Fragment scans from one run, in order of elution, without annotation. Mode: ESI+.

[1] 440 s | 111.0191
>50% at m/z 108.516, 99.530, 99.520, 81.523, 88.023.
10-50% at m/z 98.511, 97.031.

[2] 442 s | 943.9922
>50% at m/z 943.984.
10-50% at m/z 299.197, 288.847, 674.465, 843.424, 216.112, 412.929, 686.751, 199.113, 496.315, 941.585, 621.361, 595.351, 669.410.

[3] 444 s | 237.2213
>50% at m/z 237.224.
10-50% at m/z 135.116, 95.081, 141.132, 98.105, 149.134, 194.127, 125.094, 226.932, 151.147, 219.208, 221.857, 220.208.

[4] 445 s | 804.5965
>50% at m/z 329.199, 804.598, 311.189, 547.402, 133.087.
10-50% at m/z 293.181, 315.185, 787.552, 177.113, 312.194, 184.890, 374.206, 111.122, 330.211.

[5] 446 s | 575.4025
>50% at m/z 299.195.
10-50% at m/z 575.399, 300.199, 557.311, 303.194.
<10% at m/z 321.246, 318.221, 137.095, 302.215, 319.201, 355.192, 311.186, 527.019, 558.382.

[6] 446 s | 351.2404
>50% at m/z 351.243.
10-50% at m/z 349.215, 329.157, 227.063, 332.307, 141.024, 331.166, 349.272, 198.018, 231.198, 151.098, 240.244, 217.042, 225.043.

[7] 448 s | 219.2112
>50% at m/z 113.060, 134.111, 105.075, 164.154, 97.098, 177.128, 183.103, 212.064, 135.117, 137.130.
10-50% at m/z 95.093.

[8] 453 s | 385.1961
>50% at m/z 385.197.
10-50% at m/z 272.065, 273.068, 355.180, 80.946, 342.181, 353.310, 228.075, 296.218, 277.209, 325.213, 340.202, 383.332, 318.686.

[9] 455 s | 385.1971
>50% at m/z 385.196.
10-50% at m/z 247.058, 383.287, 95.044, 368.262, 159.976, 205.159, 367.232, 226.950, 272.064, 272.106, 309.131, 141.088, 144.984.

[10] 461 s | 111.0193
>50% at m/z 99.512, 100.011, 108.516, 97.954.
10-50% at m/z 97.010, 100.506.

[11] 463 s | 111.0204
>50% at m/z 109.513, 98.511, 90.527, 108.517, 99.510, 98.531.
10-50% at m/z 107.524, 88.029, 98.596.

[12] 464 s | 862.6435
>50% at m/z 862.639.
10-50% at m/z 177.112, 604.447, 113.130, 667.385, 140.067, 301.300, 449.193, 133.086, 373.260, 537.854, 355.267, 846.574, 337.162.

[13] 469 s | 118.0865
>50% at m/z 118.085.
<10% at m/z 75.775.

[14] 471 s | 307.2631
>50% at m/z 147.117, 307.259, 80.946, 305.135, 209.860, 121.104, 109.101, 280.905, 177.165, 247.245, 265.098, 305.243, 121.034, 269.871.

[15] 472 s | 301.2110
>50% at m/z 301.211.
10-50% at m/z 114.973.
<10% at m/z 102.059, 258.260, 240.237, 283.169, 283.262, 232.869, 260.301, 257.250, 276.270, 222.231.

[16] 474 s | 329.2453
>50% at m/z 329.243.
10-50% at m/z 249.162, 127.081, 313.280, 131.089, 253.251, 149.060, 269.241, 282.273, 209.127, 268.273, 231.204, 270.168, 181.121.

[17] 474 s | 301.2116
>50% at m/z 301.213.
10-50% at m/z 246.789, 98.101, 253.097, 237.237, 258.246, 259.251, 154.104, 275.257, 276.260, 284.177, 227.189, 239.234, 265.208.

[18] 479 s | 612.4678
>50% at m/z 327.226.
10-50% at m/z 328.230, 596.552, 133.085, 330.252, 595.542, 612.467, 283.253.
<10% at m/z 338.331, 286.285, 200.958, 142.185, 284.888, 329.274.

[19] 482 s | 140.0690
>50% at m/z 140.068.
10-50% at m/z 98.070, 82.025, 96.074, 114.084.

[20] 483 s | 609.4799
>50% at m/z 327.228.
10-50% at m/z 595.549, 328.229, 294.083, 607.563.
<10% at m/z 304.951, 577.533, 401.241, 158.974, 326.811, 329.226, 516.702, 327.266, 80.948.

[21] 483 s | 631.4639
>50% at m/z 327.220.
10-50% at m/z 631.467, 328.229, 547.058, 355.214, 467.177, 278.239, 361.321, 339.231, 203.062, 310.874, 441.360, 218.092, 329.198.

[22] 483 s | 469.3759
>50% at m/z 449.388, 469.381, 185.912, 189.058.
10-50% at m/z 210.991, 166.016, 267.079, 403.087, 173.118, 425.313, 209.155, 239.142, 401.142, 231.098.

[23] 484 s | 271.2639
>50% at m/z 271.266, 255.238, 209.190.
10-50% at m/z 123.123, 252.209, 266.177, 219.214, 85.099, 195.175, 191.183, 140.116, 117.087, 239.151, 227.201.

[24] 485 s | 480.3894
>50% at m/z 480.387, 435.361.
10-50% at m/z 463.398, 147.118, 85.099, 190.164, 441.193, 419.348, 88.078, 89.062, 113.128, 361.166, 412.202, 246.118.

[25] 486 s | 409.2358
>50% at m/z 363.202, 386.226.
10-50% at m/z 187.017, 189.000, 190.998, 383.227, 129.961, 236.167, 381.213, 178.998, 263.015, 203.018, 193.056, 189.138.

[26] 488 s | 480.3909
>50% at m/z 435.369, 437.368, 177.141, 134.090, 123.116, 445.441, 353.257, 382.333, 165.954, 193.150, 109.103, 307.181, 368.357.
10-50% at m/z 410.932.

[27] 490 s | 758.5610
>50% at m/z 758.563, 163.088.
10-50% at m/z 215.132, 353.254, 441.247, 756.488, 216.133, 329.162, 140.067, 755.482, 169.101, 205.102, 221.136, 315.232.

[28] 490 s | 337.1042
>50% at m/z 337.103.
10-50% at m/z 283.149, 140.906, 283.276, 211.089, 319.293.
<10% at m/z 168.099.

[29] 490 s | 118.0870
>50% at m/z 118.087.
10-50% at m/z 100.023.

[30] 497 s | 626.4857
>50% at m/z 626.489.
10-50% at m/z 140.067, 289.192, 89.058, 378.298, 369.281, 490.215, 297.215, 323.145, 199.119, 241.256, 232.900, 609.489, 213.168.

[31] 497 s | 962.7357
>50% at m/z 962.727, 829.180.
10-50% at m/z 228.122, 301.211, 959.990, 173.150, 289.101, 158.959, 914.512, 391.943, 291.221, 174.177, 778.429, 922.021.

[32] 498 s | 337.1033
>50% at m/z 337.101.
10-50% at m/z 125.136, 246.228, 161.018, 133.089, 335.296, 321.247, 316.147, 268.860, 255.134, 184.883, 251.978, 289.994.

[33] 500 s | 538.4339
>50% at m/z 538.427, 493.423, 177.107.
10-50% at m/z 283.172, 475.342, 292.161, 185.154, 533.667, 133.089, 476.296, 396.830, 399.337, 258.064, 255.068.

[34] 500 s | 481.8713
>50% at m/z 173.155, 107.963, 133.086, 116.112, 117.091.
10-50% at m/z 203.170, 424.317, 76.077, 479.344, 434.318, 406.219, 465.340, 231.204, 157.120.

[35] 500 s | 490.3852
>50% at m/z 115.111.
10-50% at m/z 90.980, 214.155, 299.739, 115.073, 215.134, 99.043, 186.123, 231.201, 250.145, 481.861, 117.089, 101.093, 281.862.

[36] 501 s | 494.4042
>50% at m/z 239.150, 173.155, 449.384, 243.185, 370.791, 346.879, 451.187, 233.197, 190.088, 133.084, 267.099, 328.769, 116.076, 135.119.

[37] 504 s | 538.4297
>50% at m/z 521.443, 133.089, 242.836, 264.840, 267.086, 505.463, 538.430, 400.732, 532.015, 405.346.
10-50% at m/z 117.094, 378.328, 380.279, 451.389.

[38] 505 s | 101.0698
>50% at m/z 101.071.

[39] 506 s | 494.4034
>50% at m/z 477.420, 184.891, 166.093, 449.388, 450.398, 249.124, 494.407, 271.244.
10-50% at m/z 226.947, 185.129, 478.385, 171.022, 400.816, 363.000.

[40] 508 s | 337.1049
>50% at m/z 337.109.
10-50% at m/z 319.288, 265.247, 321.310.
<10% at m/z 307.104.

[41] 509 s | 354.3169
>50% at m/z 331.305, 286.817, 113.099, 99.065, 131.089.
10-50% at m/z 255.125, 351.910, 352.208, 140.067, 250.092, 295.278, 349.312, 332.307, 312.172.

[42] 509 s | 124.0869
>50% at m/z 124.088.
10-50% at m/z 107.061.

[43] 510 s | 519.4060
>50% at m/z 173.151, 115.110, 215.149, 117.091, 135.096, 155.071, 330.234, 389.345, 503.279, 214.152, 249.206, 120.986, 365.292, 348.279.

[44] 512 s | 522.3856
>50% at m/z 173.154, 117.093, 115.111, 241.206, 243.180.
10-50% at m/z 381.331, 513.367, 191.166, 291.220, 231.199, 298.738, 285.260, 301.721, 301.213.

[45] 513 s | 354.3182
>50% at m/z 184.894, 222.038, 288.830.
10-50% at m/z 352.290, 354.321, 293.283, 331.306, 168.982, 284.834, 250.869, 286.854, 332.311, 207.082.
<10% at m/z 142.817.

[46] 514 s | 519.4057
>50% at m/z 115.110, 173.156, 214.156, 511.396.
10-50% at m/z 272.195, 301.221, 233.172, 510.911, 117.091, 513.365, 231.201, 243.174, 387.277, 447.315.

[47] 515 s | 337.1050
>50% at m/z 337.107, 335.322.
10-50% at m/z 203.046, 139.116, 178.111, 80.945, 185.896, 132.985, 270.858, 308.908, 299.887.

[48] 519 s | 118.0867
>50% at m/z 118.086.
10-50% at m/z 114.954.

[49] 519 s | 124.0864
>50% at m/z 124.087.
<10% at m/z 101.690.

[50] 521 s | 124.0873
>50% at m/z 124.087.
<10% at m/z 83.058.

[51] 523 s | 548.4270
>50% at m/z 173.155, 115.111.
10-50% at m/z 214.152, 243.178, 117.089, 289.243, 539.914, 542.384, 233.174, 116.115, 249.208, 175.130, 231.196, 241.231.

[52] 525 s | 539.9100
>50% at m/z 115.110, 117.088, 173.155, 179.075, 309.208, 108.086, 115.078, 316.211, 217.031, 261.209, 101.099, 298.738, 521.417, 538.269.

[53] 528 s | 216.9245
>50% at m/z 80.980, 175.094, 80.947, 176.953, 200.023.

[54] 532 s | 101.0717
>50% at m/z 101.071.
10-50% at m/z 88.022.

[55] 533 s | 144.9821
>50% at m/z 144.981, 103.957, 121.966, 131.963.
10-50% at m/z 102.079, 124.976, 105.959.

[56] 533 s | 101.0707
>50% at m/z 101.070.
10-50% at m/z 101.399.

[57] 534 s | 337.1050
>50% at m/z 337.103.
10-50% at m/z 190.908, 132.983, 319.290, 303.229, 107.067, 281.863.
<10% at m/z 320.887.

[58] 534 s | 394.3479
>50% at m/z 394.348.
10-50% at m/z 158.963, 310.083, 165.169, 167.029, 392.333, 172.118, 97.069, 107.970, 245.215, 89.065, 149.026, 323.259, 346.783.

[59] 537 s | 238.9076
>50% at m/z 90.975.
10-50% at m/z 151.076, 221.159.
<10% at m/z 166.967.

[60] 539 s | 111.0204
>50% at m/z 100.013, 106.010.
10-50% at m/z 98.978, 100.865.

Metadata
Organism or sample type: Homo sapiens
Instrument: maXis
Sample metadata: method: C18 positive ESI, maXis Q-TOF; material: skin swab, Armpit; time: week 9; treatment: personal products resumed; clinical group: healthy
Project: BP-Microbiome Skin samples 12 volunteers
